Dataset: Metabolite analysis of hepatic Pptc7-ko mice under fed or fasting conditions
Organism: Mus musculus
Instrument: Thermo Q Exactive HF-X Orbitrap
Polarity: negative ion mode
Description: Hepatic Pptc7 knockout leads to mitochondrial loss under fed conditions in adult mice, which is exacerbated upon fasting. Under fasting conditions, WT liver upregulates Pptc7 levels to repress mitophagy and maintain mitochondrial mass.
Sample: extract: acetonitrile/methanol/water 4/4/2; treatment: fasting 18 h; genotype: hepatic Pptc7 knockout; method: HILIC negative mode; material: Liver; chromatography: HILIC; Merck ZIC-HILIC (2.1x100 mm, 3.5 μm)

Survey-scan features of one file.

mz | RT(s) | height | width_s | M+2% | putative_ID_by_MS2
84.9501 | 662 | 6.7e6 | 6 | - |
96.9590 | 662 | 3.1e8 | 4 | 5 |
174.9366 | 662 | 5.6e7 | 2 | - |
252.9144 | 662 | 2.4e7 | 3 | - |
270.9251 | 662 | 6.8e6 | 3 | - |
629.1347 | 663 | 1.6e7 | 4 | 5 |
404.0503 | 663 | 7.8e6 | 3 | - |
160.0985 | 665 | 6.1e6 | 5 | - |
439.5657 | 665 | 6.6e6 | 3 | - |
174.0875 | 666 | 1.1e8 | 4 | 1 |
131.0816 | 666 | 8.6e7 | 4 | 1 | C5H11N2O2-
160.0606 | 666 | 1.7e9 | 5 | 1 |
142.0500 | 666 | 7.2e7 | 5 | 1 |
116.0706 | 666 | 6.1e7 | 5 | - |
182.0426 | 666 | 1.4e7 | 6 | - |
88.0393 | 666 | 1.3e7 | 5 | - |
98.0600 | 666 | 9.5e6 | 4 | - |
289.0675 | 666 | 9.4e6 | 4 | - |
343.1118 | 666 | 7.5e6 | 4 | - |
161.0577 | 666 | 6.4e6 | 4 | - |
112.9362 | 668 | 7.1e7 | 3 | - |
114.9320 | 668 | 6.6e6 | 3 | - |
323.0282 | 669 | 4.9e8 | 3 | 2 |
647.0643 | 669 | 2.5e7 | 2 | 5 |
401.0056 | 670 | 1.5e8 | 3 | 2 |
382.9950 | 670 | 1.6e7 | 3 | - |
478.9828 | 670 | 1.3e7 | 3 | 7 |
422.9535 | 670 | 8.1e6 | 3 | 5 |
707.0310 | 670 | 5.7e6 | 3 | - |
110.9842 | 671 | 4.0e7 | 3 | 1 |
266.9397 | 671 | 2.4e7 | 3 | - |
494.9875 | 671 | 1.3e7 | 3 | 19 |
210.9098 | 671 | 6.2e6 | 3 | - |
188.9618 | 671 | 1.1e8 | 3 | 3 |
282.9443 | 671 | 1.5e7 | 2 | - |
342.9108 | 671 | 1.1e7 | 2 | - |
560.1401 | 671 | 6.0e6 | 4 | 5 |
189.9613 | 671 | 5.8e6 | 3 | - |
601.0089 | 671 | 5.7e6 | 4 | 5 |
300.0006 | 672 | 1.2e7 | 4 | - |
